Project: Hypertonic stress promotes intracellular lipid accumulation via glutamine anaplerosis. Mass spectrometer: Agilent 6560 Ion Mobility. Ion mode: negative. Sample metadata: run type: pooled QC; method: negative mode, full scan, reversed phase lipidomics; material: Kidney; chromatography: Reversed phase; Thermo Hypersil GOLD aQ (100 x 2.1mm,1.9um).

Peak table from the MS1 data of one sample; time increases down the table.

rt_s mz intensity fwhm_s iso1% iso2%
706 563.470 1.7e4 6 - -
706 792.533 1.2e4 19 - -
706 369.006 1.1e4 35 - -
706 595.028 1.0e4 67 - -
706 449.016 1.0e4 53 - -
706 709.039 1.0e4 65 - -
706 713.039 9.2e3 66 - -
706 835.052 9.1e3 66 - -
707 780.520 2.5e4 14 55 -
707 307.004 1.2e4 64 - -
707 269.001 1.2e4 64 - -
707 363.009 1.2e4 66 - -
707 519.024 1.1e4 65 - -
707 549.023 1.1e4 64 - -
707 469.020 1.1e4 53 - -
707 387.014 1.1e4 23 - -
707 445.016 1.1e4 64 - -
707 513.022 1.1e4 65 - -
707 421.013 1.1e4 64 - -
707 683.039 1.0e4 67 - -
707 593.031 9.9e3 67 - -
707 321.008 9.8e3 48 - -
707 267.000 9.7e3 19 - -
707 293.001 9.6e3 7 - -
707 617.031 8.9e3 64 - -
707 823.049 8.6e3 69 - -
707 731.043 8.5e3 63 - -
707 337.028 8.0e3 10 - -
707 913.059 7.9e3 61 - -
708 405.015 1.4e4 52 - -
708 339.007 1.3e4 62 - -
708 323.009 1.3e4 41 - -
708 710.477 1.2e4 6 - -
708 579.028 1.1e4 67 - -
708 545.024 1.1e4 65 - -
708 242.991 1.1e4 6 - -
708 407.011 1.1e4 50 - -
708 633.034 1.0e4 66 - -
708 417.013 1.0e4 50 - -
708 481.017 1.0e4 66 - -
708 411.012 1.0e4 65 - -
708 329.005 1.0e4 50 - -
708 539.025 1.0e4 66 - -
708 499.019 1.0e4 65 - -
708 443.016 9.8e3 52 - -
708 305.004 9.8e3 12 - -
708 533.024 9.8e3 66 - -
708 711.039 9.8e3 67 - -
708 541.026 9.7e3 65 - -
708 733.043 9.4e3 67 - -
708 393.011 9.3e3 40 - -
708 669.037 9.3e3 66 - -
708 759.044 9.3e3 66 - -
708 677.036 9.1e3 66 - -
708 863.055 7.9e3 69 - -
709 770.512 2.2e4 18 - -
709 809.529 1.5e4 19 - -
709 357.002 1.3e4 9 - -
709 497.021 1.2e4 59 - -
709 286.998 1.2e4 44 - -
709 431.012 1.1e4 66 - -
709 473.016 1.1e4 63 - -
709 395.012 1.1e4 62 - -
709 505.020 1.1e4 62 - -
709 531.022 1.1e4 66 - -
709 867.541 1.1e4 28 - -
709 389.010 1.0e4 64 - -
709 333.007 1.0e4 47 - -
709 555.026 1.0e4 66 - -
709 647.035 1.0e4 68 - -
709 471.017 1.0e4 60 - -
709 429.016 9.8e3 61 - -
709 575.028 9.8e3 66 - -
709 763.046 9.8e3 43 - -
709 264.992 9.7e3 11 - -
709 587.028 9.7e3 47 - -
709 359.004 9.6e3 37 - -
709 635.034 9.4e3 67 - -
709 631.031 9.3e3 65 - -
709 755.044 9.2e3 67 - -
709 761.046 8.6e3 66 - -
709 795.048 8.6e3 65 - -
709 219.002 8.5e3 8 - -
709 945.060 7.9e3 49 - -
710 447.019 1.3e4 64 - -
710 817.526 1.2e4 11 - -
710 413.013 1.1e4 64 - -
710 385.009 1.1e4 58 - -
710 247.001 1.1e4 63 - -
710 597.029 1.1e4 65 - -
710 747.044 9.8e3 33 - -
710 735.044 9.7e3 67 - -
710 409.011 9.6e3 41 - -
710 771.046 9.5e3 67 - -
710 335.005 9.5e3 62 - -
710 224.999 9.1e3 44 - -
710 263.004 9.1e3 8 - -
710 585.029 8.9e3 52 - -
710 315.006 8.6e3 32 - -
710 877.056 7.8e3 40 - -
710 228.991 7.7e3 6 - -
711 868.539 1.4e4 41 - -
711 951.234 1.4e4 6 84 82
711 355.012 1.2e4 32 - -
711 561.028 1.1e4 68 - -
711 643.034 1.0e4 65 - -
711 697.040 1.0e4 68 - -
711 453.016 1.0e4 64 - -
711 475.019 9.8e3 65 - -
711 603.031 9.6e3 65 - -
711 663.034 9.6e3 65 - -
711 717.043 9.5e3 67 - -
711 695.036 9.5e3 63 - -
711 639.036 9.4e3 66 - -
711 295.000 9.4e3 9 - -
711 681.037 9.3e3 68 - -
711 805.048 9.2e3 65 - -
711 523.023 9.1e3 62 - -
711 745.042 9.0e3 66 - -
711 813.050 9.0e3 61 - -
711 231.004 9.0e3 48 - -
711 685.039 8.7e3 67 - -
711 873.054 8.4e3 68 - -
711 881.056 7.9e3 69 - -
711 244.997 7.9e3 19 - -
711 899.057 7.7e3 62 - -
712 838.563 2.2e4 15 58 -
712 415.015 1.1e4 46 - -
712 401.010 1.1e4 39 - -
712 621.034 1.0e4 67 - -
712 715.041 1.0e4 67 - -
712 274.998 1.0e4 39 - -
712 757.045 9.9e3 67 - -
712 741.042 9.7e3 48 - -
712 605.031 9.7e3 67 - -
712 589.031 9.6e3 67 - -
712 375.005 9.5e3 33 - -
712 723.042 9.5e3 68 - -
712 276.994 9.2e3 19 - -
712 535.023 9.2e3 66 - -
712 769.046 9.2e3 68 - -
712 807.049 8.9e3 67 - -
713 839.506 1.8e4 8 49 -
713 559.027 1.1e4 66 - -
713 304.997 1.0e4 40 - -
713 655.036 1.0e4 69 - -
713 737.043 9.8e3 66 - -
713 719.041 9.6e3 59 - -
713 791.047 9.3e3 67 - -
713 553.025 9.3e3 66 - -
713 255.005 8.4e3 16 - -
713 273.008 8.4e3 10 - -
713 879.055 8.4e3 66 - -
713 845.052 8.3e3 67 - -
713 787.048 8.2e3 36 - -
713 849.054 8.1e3 63 - -
713 971.062 8.0e3 15 - -
713 724.495 7.9e3 5 - -
714 701.040 9.9e3 67 - -
714 489.019 9.7e3 57 - -
714 254.987 9.1e3 35 - -
714 853.053 8.9e3 58 - -
714 839.052 8.8e3 67 145 -
714 841.051 8.5e3 68 - -
714 809.048 8.3e3 68 - -
714 887.055 8.0e3 59 - -
715 619.032 1.0e4 66 - -
715 301.003 9.0e3 12 - -
716 644.466 1.0e4 7 - -
716 725.041 9.6e3 66 - -
716 1601.087 8.5e3 4 - -
716 608.569 8.3e3 54 - -
717 1577.084 1.2e4 7 86 -
717 355.011 9.7e3 12 - -
718 918.547 2.3e4 9 56 -
718 563.540 2.1e4 24 43 -
718 1634.120 1.7e4 6 93 58
718 1603.096 1.4e4 22 73 -
718 871.055 8.5e3 61 - -
718 1657.124 8.2e3 4 154 -
718 461.015 8.1e3 8 - -
719 1579.093 1.5e4 9 84 62
719 822.529 9.8e3 4 - -
719 299.003 7.8e3 9 - -
720 700.493 1.7e4 20 49 -
720 651.590 1.1e4 27 - -
720 242.991 9.5e3 15 - -
720 778.556 9.4e3 16 - -
720 773.048 8.8e3 10 - -
720 803.049 8.8e3 63 - -
720 831.053 8.8e3 62 - -
720 861.054 8.4e3 55 - -
721 944.563 1.0e4 8 - -
721 473.400 9.2e3 5 - -
721 1569.085 8.1e3 4 - -
722 830.500 1.5e4 5 - -
722 898.555 9.4e3 11 - -
722 485.019 9.0e3 14 - -
722 638.580 8.3e3 27 - -
723 895.569 2.5e4 10 - -
